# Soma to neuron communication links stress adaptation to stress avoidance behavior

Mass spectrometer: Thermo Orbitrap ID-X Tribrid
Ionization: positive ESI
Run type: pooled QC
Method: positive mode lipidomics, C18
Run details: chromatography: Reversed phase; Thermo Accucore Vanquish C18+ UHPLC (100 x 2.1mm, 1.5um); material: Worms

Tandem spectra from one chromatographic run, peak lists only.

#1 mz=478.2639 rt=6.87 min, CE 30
88.112 / 100; 107.968 / 17
215.348 / 16; 245.395 / 17
275.804 / 22

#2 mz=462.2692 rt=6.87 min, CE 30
84.878 / 52; 88.112 / 100
102.128 / 66; 241.867 / 55
264.236 / 60

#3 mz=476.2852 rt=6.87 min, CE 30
55.415 / 92; 72.574 / 79
74.086 / 92; 99.044 / 100
105.169 / 87; 136.490 / 86
147.796 / 80; 292.491 / 93
310.477 / 88

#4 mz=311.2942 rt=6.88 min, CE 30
62.029 / 97; 69.485 / 93
108.828 / 91; 123.081 / 100
156.882 / 81

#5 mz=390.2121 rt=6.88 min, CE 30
61.675 / 11; 65.278 / 10
68.890 / 11; 71.722 / 11
83.417 / 12; 88.112 / 25
129.361 / 11; 149.023 / 100
176.622 / 11

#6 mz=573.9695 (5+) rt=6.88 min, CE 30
299.388 / 100

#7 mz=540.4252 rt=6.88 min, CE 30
62.017 / 37; 89.059 / 41
123.117 / 41; 133.086 / 69
165.869 / 37; 239.222 / 37
249.283 / 34; 340.321 / 100
437.795 / 39; 540.430 / 61

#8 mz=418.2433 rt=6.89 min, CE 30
88.112 / 100; 99.044 / 76
154.950 / 56; 156.139 / 58

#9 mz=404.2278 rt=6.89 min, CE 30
58.845 / 72; 86.355 / 52
88.112 / 100; 95.396 / 52
112.806 / 55

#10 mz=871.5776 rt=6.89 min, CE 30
144.098 / 4; 184.073 / 100
234.918 / 4; 335.269 / 4

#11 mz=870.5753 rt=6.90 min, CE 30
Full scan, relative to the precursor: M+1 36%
179.976 / 20; 184.073 / 100
359.264 / 23; 600.178 / 21
643.475 / 50

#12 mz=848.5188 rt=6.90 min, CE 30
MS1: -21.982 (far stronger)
123.116 / 7; 131.085 / 7
146.982 / 34; 184.073 / 100
185.078 / 7; 202.108 / 12
274.707 / 6; 665.453 / 63
789.454 / 13; 790.771 / 7

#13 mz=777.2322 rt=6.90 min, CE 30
86.096 / 3; 125.001 / 3
146.982 / 5; 149.044 / 3
184.073 / 100; 185.077 / 4
223.064 / 5; 285.009 / 4
299.061 / 3; 300.059 / 3
341.018 / 3; 355.070 / 10
356.073 / 8; 359.028 / 3
360.035 / 3; 653.459 / 5

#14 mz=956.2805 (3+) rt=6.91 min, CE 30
202.108 / 15; 216.124 / 31
276.801 / 9; 284.188 / 10
285.185 / 9; 564.217 / 8
568.371 / 12; 617.904 / 10
659.454 / 9; 956.279 / 100
1051.616 / 11

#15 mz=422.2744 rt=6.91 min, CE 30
61.729 / 100; 70.521 / 81
134.378 / 90; 172.616 / 90
221.829 / 84; 251.119 / 86
357.495 / 84

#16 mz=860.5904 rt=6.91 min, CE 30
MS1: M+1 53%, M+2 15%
184.073 / 100; 802.540 / 3

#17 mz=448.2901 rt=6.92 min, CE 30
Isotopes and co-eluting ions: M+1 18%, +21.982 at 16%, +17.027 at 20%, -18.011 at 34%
56.650 / 30; 73.158 / 27
88.112 / 100; 120.388 / 28
204.246 / 29; 227.454 / 29

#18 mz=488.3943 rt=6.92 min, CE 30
59.060 / 63; 69.060 / 48
88.112 / 100; 334.297 / 52
377.327 / 43

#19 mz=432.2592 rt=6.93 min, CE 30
55.730 / 28; 65.810 / 28
76.591 / 26; 77.984 / 25
88.112 / 100; 91.997 / 32
109.682 / 28

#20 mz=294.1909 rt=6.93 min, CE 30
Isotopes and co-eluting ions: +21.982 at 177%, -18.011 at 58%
61.196 / 78; 82.696 / 93
104.219 / 100; 114.066 / 78
123.080 / 84

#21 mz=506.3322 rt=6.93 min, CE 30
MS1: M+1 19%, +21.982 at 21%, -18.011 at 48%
53.743 / 32; 57.996 / 30
88.112 / 100; 149.785 / 30
171.808 / 32

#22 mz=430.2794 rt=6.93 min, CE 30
64.957 / 45; 88.112 / 100
136.867 / 47; 245.202 / 42
338.318 / 44

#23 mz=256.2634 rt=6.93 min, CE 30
58.310 / 25; 101.795 / 25
256.263 / 100

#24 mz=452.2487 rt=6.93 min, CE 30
67.805 / 60; 89.060 / 75
113.430 / 76; 133.086 / 73
195.497 / 58; 239.151 / 100

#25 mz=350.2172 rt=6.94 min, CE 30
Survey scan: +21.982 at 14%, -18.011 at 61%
71.383 / 100; 78.646 / 86
106.019 / 72; 123.599 / 90
154.605 / 70; 162.444 / 78
280.154 / 88

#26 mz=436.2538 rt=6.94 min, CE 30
78.989 / 22; 79.035 / 21
82.069 / 25; 149.023 / 100
167.034 / 29

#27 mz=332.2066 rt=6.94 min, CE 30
61.235 / 77; 61.487 / 75
65.656 / 80; 88.112 / 100
166.158 / 99; 289.950 / 72

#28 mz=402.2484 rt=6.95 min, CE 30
77.926 / 39; 88.112 / 100
213.228 / 41; 221.849 / 39
226.070 / 44

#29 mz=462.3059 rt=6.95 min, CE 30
59.060 / 63; 59.145 / 46
88.112 / 100; 102.127 / 71

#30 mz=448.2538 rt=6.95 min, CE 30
88.112 / 100; 149.796 / 33
241.771 / 34; 387.345 / 46

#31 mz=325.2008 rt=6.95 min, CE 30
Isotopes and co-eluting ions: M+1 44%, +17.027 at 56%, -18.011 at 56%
52.805 / 76; 64.076 / 96
69.707 / 71; 86.517 / 75
123.080 / 97; 175.338 / 85
210.546 / 86; 314.893 / 100

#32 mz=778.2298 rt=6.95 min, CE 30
85.101 / 4; 86.097 / 3
184.052 / 5; 184.073 / 100
185.077 / 3; 357.068 / 2
421.991 / 2; 517.583 / 2
580.443 / 2

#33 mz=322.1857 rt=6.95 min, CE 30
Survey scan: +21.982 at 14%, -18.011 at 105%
59.848 / 83; 65.313 / 93
70.187 / 81; 77.364 / 75
101.829 / 100; 102.239 / 95
187.161 / 90; 309.120 / 96

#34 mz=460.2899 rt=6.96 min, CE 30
123.081 / 13; 159.065 / 100
267.270 / 10; 383.315 / 73

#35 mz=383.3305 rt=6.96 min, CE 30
73.959 / 16; 100.112 / 24
133.076 / 55; 383.330 / 100

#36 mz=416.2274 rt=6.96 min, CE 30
66.559 / 53; 88.112 / 100
112.725 / 66; 119.084 / 73
125.698 / 51; 135.625 / 59
148.778 / 61; 238.149 / 62

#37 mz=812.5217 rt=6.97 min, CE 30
86.097 / 9; 119.086 / 4
126.851 / 2; 131.086 / 3
146.982 / 8; 170.058 / 4
184.073 / 100; 185.077 / 3
253.192 / 2; 390.305 / 2
629.446 / 11; 643.473 / 4
701.344 / 3; 753.445 / 4

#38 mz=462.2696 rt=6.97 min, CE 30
54.547 / 62; 73.117 / 59
88.112 / 100; 92.872 / 66
107.555 / 64

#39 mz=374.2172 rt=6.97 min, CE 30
51.142 / 52; 54.292 / 50
79.463 / 42; 88.112 / 100
243.989 / 49; 245.766 / 47

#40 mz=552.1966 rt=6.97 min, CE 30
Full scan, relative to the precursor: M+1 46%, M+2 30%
125.870 / 45; 189.030 / 37
208.776 / 37; 223.065 / 88
299.062 / 63; 355.071 / 100
